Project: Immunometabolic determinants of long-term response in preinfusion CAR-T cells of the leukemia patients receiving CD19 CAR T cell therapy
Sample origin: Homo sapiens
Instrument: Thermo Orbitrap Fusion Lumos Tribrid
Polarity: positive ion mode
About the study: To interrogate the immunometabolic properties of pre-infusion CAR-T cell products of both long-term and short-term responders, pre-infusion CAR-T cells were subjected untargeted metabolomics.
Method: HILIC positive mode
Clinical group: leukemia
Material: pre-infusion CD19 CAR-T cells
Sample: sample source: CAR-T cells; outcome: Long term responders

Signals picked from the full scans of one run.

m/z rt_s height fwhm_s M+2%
391.054 332 2.6e5 7 -
721.054 332 2.6e5 8 -
607.060 332 2.4e5 6 40
365.550 332 2.3e5 8 -
393.051 332 2.3e5 10 -
289.041 332 2.2e5 7 -
364.552 332 2.0e5 7 -
178.283 332 2.0e5 2 -
605.063 332 1.9e5 7 -
366.549 332 1.9e5 7 -
89.034 332 1.8e5 10 -
337.052 332 1.7e5 6 -
660.063 332 1.5e5 7 -
606.062 332 1.5e5 7 -
658.066 332 1.5e5 7 -
418.554 332 1.4e5 3 -
232.044 332 1.4e5 7 -
230.047 332 1.4e5 6 -
71.037 332 1.3e5 7 -
341.045 332 1.3e5 6 -
472.555 332 1.2e5 6 -
312.547 332 1.2e5 6 -
503.051 332 1.2e5 7 -
395.047 332 1.2e5 7 -
662.060 332 1.1e5 7 -
473.554 332 1.1e5 8 -
419.552 332 1.1e5 4 -
363.553 332 1.0e5 6 -
311.549 332 1.0e5 7 -
442.060 332 9.9e4 7 -
389.056 332 9.9e4 4 -
79.229 332 9.9e4 4 -
471.557 332 9.2e4 8 -
550.063 332 2.6e5 7 -
604.065 332 9.8e4 5 -
367.547 332 9.4e4 7 -
105.110 333 7.8e5 5 -
97.076 333 3.1e5 4 -
114.102 333 1.4e5 9 -
178.285 333 2.0e5 5 -
121.084 335 4.6e5 6 -
207.113 335 2.8e5 6 -
209.113 335 1.6e5 6 -
162.111 335 1.2e5 6 -
105.110 336 8.4e5 7 -
134.117 336 1.2e5 6 -
246.170 336 9.7e4 6 -
156.113 336 4.0e5 7 -
120.081 336 2.3e5 9 -
170.129 337 2.5e5 11 -
95.060 337 2.2e5 4 -
116.082 337 9.2e4 7 -
88.076 338 4.0e5 3 -
152.057 338 6.2e5 6 -
97.076 338 3.7e5 5 -
127.087 339 3.9e5 6 -
152.071 340 5.5e5 7 -
96.044 340 3.1e5 23 -
122.096 340 6.9e5 11 -
269.976 340 5.7e5 5 -
347.954 340 5.0e5 5 -
425.931 340 2.6e5 5 -
503.908 340 2.0e5 2 -
197.989 340 1.3e5 5 -
197.128 340 1.2e5 10 -
257.955 340 1.1e5 6 -
166.086 340 1.0e5 8 -
581.885 340 9.6e4 5 -
258.976 340 9.3e4 5 -
97.076 341 4.5e5 5 -
130.159 341 9.6e5 17 -
125.107 341 3.0e5 13 -
328.124 341 1.8e5 5 -
408.180 341 1.8e5 6 -
247.094 341 1.2e5 7 -
182.081 341 1.0e5 6 -
364.142 341 9.5e4 6 -
154.086 341 9.3e4 6 -
83.060 342 5.9e5 16 -
337.143 342 4.4e5 6 -
435.179 342 9.5e4 16 -
193.002 342 2.8e5 5 -
81.045 342 2.8e5 10 -
122.081 342 2.0e5 6 -
80.948 342 1.6e5 3 -
194.997 342 1.1e5 5 -
333.079 342 1.1e5 3 -
178.986 342 1.1e5 7 -
182.109 342 1.0e5 5 -
208.934 342 9.7e4 3 -
207.017 343 2.4e5 5 -
176.139 343 2.2e5 7 -
359.125 343 1.7e5 3 -
114.102 343 1.4e5 2 -
209.013 343 9.2e4 6 -
124.052 343 2.5e5 5 -
216.028 345 9.1e4 4 -
153.090 346 7.3e5 5 33
173.033 346 5.1e5 3 -
156.007 346 2.9e5 3 -
175.029 346 2.1e5 3 -
531.206 346 1.8e5 4 -
197.033 346 1.6e5 3 -
343.147 346 1.4e5 4 -
341.150 346 1.4e5 4 -
291.108 346 1.3e5 3 -
529.209 346 1.2e5 4 -
437.177 346 1.1e5 4 -
117.113 346 7.8e5 6 -
214.060 346 1.9e5 3 -
237.047 346 1.7e5 3 -
247.120 346 1.3e5 4 -
533.203 346 1.1e5 4 -
158.002 346 1.1e5 3 -
131.118 347 6.6e5 8 -
127.087 349 2.6e5 5 -
97.076 349 3.7e5 2 -
83.060 350 5.5e5 3 -
165.991 350 1.4e5 13 -
152.047 350 3.0e5 50 -
193.002 350 2.9e5 11 -
503.908 350 1.7e5 2 -
581.885 350 1.4e5 3 -
659.862 350 1.1e5 2 -
432.180 350 1.0e5 9 -
209.013 350 9.8e4 8 -
178.986 350 8.8e4 9 -
124.052 351 3.0e5 22 -
214.984 351 1.2e5 11 -
100.087 352 4.3e5 3 -
98.071 352 2.3e5 5 -
264.159 352 1.8e5 41 -
97.076 352 4.3e5 3 -
114.102 352 3.3e5 14 -
178.284 352 1.3e5 2 -
200.968 352 1.2e5 17 -
101.071 353 9.3e5 5 -
154.044 353 1.2e5 49 -
71.060 355 2.5e5 4 -
118.123 355 3.6e5 6 -
104.057 356 4.7e5 3 -
122.087 356 3.5e5 2 -
83.060 356 6.0e5 6 -
230.917 356 1.5e5 14 -
140.118 356 9.4e4 9 -
210.100 357 1.2e5 29 -
103.087 357 3.0e5 4 -
208.934 357 1.9e5 14 -
116.082 357 1.0e5 8 -
98.071 358 4.2e5 2 -
89.034 358 2.6e5 11 -
367.094 359 1.5e5 13 -
97.065 359 9.4e4 18 -
101.071 360 7.6e5 4 -
132.052 360 7.6e5 4 -
108.052 360 5.3e5 4 -
171.113 360 9.2e4 15 -
101.071 362 8.5e5 9 -
96.044 362 3.3e5 28 -
167.105 362 1.8e5 10 -
457.077 362 1.6e5 8 -
182.081 362 1.0e5 19 -
77.038 362 9.4e4 7 -
122.096 362 7.9e5 17 -
115.086 362 7.2e5 7 -
122.081 362 6.7e5 6 -
92.057 362 5.7e5 9 -
411.074 362 3.6e5 9 41
145.084 362 3.1e5 8 -
422.196 362 3.1e5 10 -
127.087 362 3.1e5 66 -
188.071 362 2.4e5 4 -
205.097 362 2.1e5 5 -
200.023 362 1.8e5 16 -
581.165 362 1.5e5 8 -
91.054 362 1.4e5 10 -
271.009 362 1.2e5 14 -
515.035 362 1.1e5 11 -
103.054 362 1.1e5 8 -
431.140 362 1.0e5 7 -
310.115 362 9.6e4 26 -
599.138 362 9.1e4 7 -
353.013 362 8.8e4 9 -
168.086 363 4.9e5 8 -
395.196 363 4.5e5 10 -
269.012 363 3.3e5 14 -
393.101 363 3.2e5 9 -
265.058 363 3.0e5 10 -
191.090 363 1.5e5 10 -
372.122 363 1.3e5 7 -
537.202 363 1.2e5 7 -
274.274 363 9.5e4 31 -
399.118 363 5.5e5 8 -
389.092 363 3.8e5 9 -
210.993 363 2.9e5 35 -
293.057 363 2.5e5 10 -
310.979 363 1.8e5 8 -
106.073 363 1.5e5 9 -
391.087 363 1.3e5 8 -
466.232 363 1.0e5 8 -
149.079 363 8.8e4 8 -
120.081 364 8.6e5 8 -
108.052 364 7.6e5 7 -
122.081 364 7.1e5 11 -
336.049 364 3.9e5 7 -
408.180 364 3.2e5 11 -
103.050 364 2.5e5 8 -
120.076 364 1.9e5 10 -
285.026 364 1.6e5 10 -
94.073 364 1.3e5 8 -
245.067 364 1.1e5 8 -
506.216 364 9.0e4 22 -
440.034 364 8.8e4 11 -
371.119 365 5.8e5 8 -
337.143 365 3.9e5 21 -
481.121 365 1.8e5 7 -
457.162 365 1.6e5 13 -
225.216 365 1.6e5 8 -
475.104 365 1.1e5 8 -
178.284 365 9.1e4 10 -
122.096 365 8.0e5 3 -
252.020 365 6.1e5 35 -
283.031 365 4.6e5 8 -
228.020 365 4.3e5 23 -
80.131 365 2.6e5 13 -
333.079 365 2.1e5 11 -
528.199 365 1.7e5 9 -
121.157 365 1.5e5 12 -
358.031 365 1.4e5 8 -
231.084 365 1.3e5 6 -
189.072 365 1.1e5 7 -
306.081 366 5.3e5 11 -
287.040 366 2.9e5 12 -
152.057 366 2.2e5 16 -
168.160 366 1.0e5 12 -
140.002 366 9.4e5 17 -
181.029 366 7.3e5 19 -
350.971 366 1.8e5 12 -
249.080 366 1.2e5 11 -
199.999 366 9.9e4 10 -
363.090 367 1.5e5 26 -
431.164 367 1.2e5 12 -
131.118 368 8.1e5 23 -
105.066 368 4.8e5 10 -
176.139 368 3.0e5 8 -
351.015 368 2.0e5 11 -
139.050 368 1.3e5 9 -
83.060 369 7.0e5 14 -
115.087 369 6.9e5 7 -
87.055 369 5.5e5 14 -
97.076 369 5.0e5 13 -
87.092 369 4.9e5 53 -
166.157 369 3.2e5 11 -
176.092 369 3.1e5 9 -
158.012 369 3.0e5 15 -
139.988 369 2.5e5 25 -
157.975 369 2.5e5 14 -
229.004 369 1.8e5 25 -
247.094 369 1.6e5 13 -
165.051 369 1.5e5 22 -
178.286 369 1.5e5 4 -
326.971 369 1.3e5 6 -
332.095 369 1.0e5 18 -
352.321 369 9.8e4 27 -
159.970 369 9.8e4 12 -
384.929 369 9.7e4 6 -
160.116 369 8.9e4 34 -
168.166 369 9.9e5 12 -
167.049 369 9.5e5 5 -
211.012 369 3.7e5 7 -
189.031 369 3.4e5 6 -
310.168 369 1.3e5 42 -
141.066 369 1.2e5 45 -
187.144 370 1.9e5 9 -
537.879 370 1.3e5 12 -
189.145 370 5.1e5 9 -
158.154 370 1.6e5 41 -
162.907 371 3.5e5 29 -
180.978 371 1.7e5 12 -
284.099 372 2.5e5 13 -
189.135 372 9.2e4 4 -
211.127 372 1.6e5 7 -
131.118 373 8.6e5 4 -
218.139 373 5.7e5 10 -
129.102 373 3.8e5 54 -
139.123 373 1.1e5 25 -
305.084 373 1.1e5 15 -
327.008 374 1.5e5 122 -
164.930 374 1.4e5 13 -
80.948 374 4.5e5 20 -
107.967 374 2.9e5 8 -
244.954 374 2.2e5 4 -
302.940 374 1.6e5 5 -
333.973 374 1.4e5 14 -
262.982 374 1.4e5 9 -
82.945 375 1.9e5 11 -
220.910 375 1.0e5 9 -
184.889 375 9.6e4 10 -
176.066 375 1.3e5 9 -
154.134 375 1.2e5 6 -
186.995 376 9.9e5 5 -
268.998 376 5.0e5 5 -
133.982 376 3.2e5 5 -
324.184 376 1.9e5 44 -
271.008 376 1.8e5 2 -
503.909 376 1.5e5 4 -
472.934 376 1.3e5 7 -
338.870 376 1.2e5 3 -
356.881 376 9.7e4 9 -
144.102 376 9.4e4 7 -
246.964 377 6.0e5 3 -
273.982 377 5.2e5 3 -
412.979 377 3.6e5 3 -
224.982 377 2.9e5 3 -
328.923 377 2.6e5 3 -
252.001 377 2.5e5 4 -
98.071 377 1.9e5 6 -
248.961 377 1.8e5 3 -
299.998 377 1.6e5 2 -
331.941 377 1.6e5 3 -
304.922 377 1.3e5 3 -
354.014 377 1.1e5 3 -
204.979 377 1.1e5 3 -
414.976 377 1.1e5 2 -
306.919 377 1.0e5 2 -
687.051 377 9.7e4 2 -
286.982 377 9.5e4 3 -
521.036 377 5.1e5 3 -
499.054 377 4.4e5 3 -
88.051 377 4.1e5 4 -
439.998 377 1.6e5 3 -
288.930 377 1.6e5 3 -
370.994 377 1.5e5 3 -
349.012 377 1.4e5 3 -
477.072 377 1.1e5 2 -
308.964 377 1.1e5 3 -
332.032 377 1.0e5 3 -
454.946 377 9.8e4 3 -
578.994 377 9.0e4 3 -
182.997 378 1.7e5 4 -
310.050 378 9.8e4 3 -
288.087 378 3.2e5 13 -
551.062 378 2.7e5 6 -
529.080 378 2.7e5 3 -
376.089 378 2.6e5 9 -
316.083 378 1.7e5 14 -
443.005 378 1.6e5 8 -
166.017 378 1.5e5 4 -
501.198 378 1.4e5 9 -
142.948 378 1.3e5 25 -
354.107 378 1.1e5 10 -
302.103 378 1.0e5 9 -
111.016 378 9.8e4 16 -
240.884 378 9.5e4 5 -
131.118 379 7.7e5 9 -
115.087 379 7.0e5 32 -
83.060 379 6.8e5 10 -
97.076 379 4.4e5 5 -
125.107 379 3.2e5 43 -
507.098 379 1.2e5 3 -
97.065 379 1.2e5 20 -
362.061 379 1.0e5 5 -
340.079 379 9.2e4 5 -
86.096 380 4.8e5 18 -
251.970 380 1.3e5 6 -
318.956 380 1.3e5 5 -
213.023 380 1.1e5 4 -
152.071 380 3.4e5 13 -
81.045 380 2.9e5 71 -
348.124 380 1.7e5 3 -
178.284 380 1.5e5 7 -
352.215 380 1.2e5 16 -
266.173 380 1.1e5 16 -
95.085 380 9.6e4 20 -
344.114 380 9.4e4 9 -
415.073 381 8.2e5 4 -
430.162 381 7.3e5 12 -
276.990 381 5.1e5 10 -
210.074 381 4.3e5 6 -
386.124 381 4.0e5 10 -
196.046 381 3.8e5 4 -
429.068 381 2.8e5 4 -
457.161 381 2.2e5 7 -
304.009 381 1.9e5 9 -
581.088 381 1.9e5 5 -
473.032 381 1.8e5 4 -
366.009 381 1.6e5 3 -
255.008 381 1.4e5 7 -
145.108 381 1.4e5 7 -
218.028 381 1.4e5 6 -
392.088 381 1.2e5 3 -
537.125 381 1.1e5 4 -
315.087 381 1.0e5 10 -
116.071 381 9.8e4 69 -
331.024 381 8.9e4 4 -
205.068 381 8.2e5 6 -
406.116 381 6.6e5 6 -
428.098 381 6.1e5 6 -
384.134 381 5.4e5 4 -
122.071 381 3.7e5 4 -
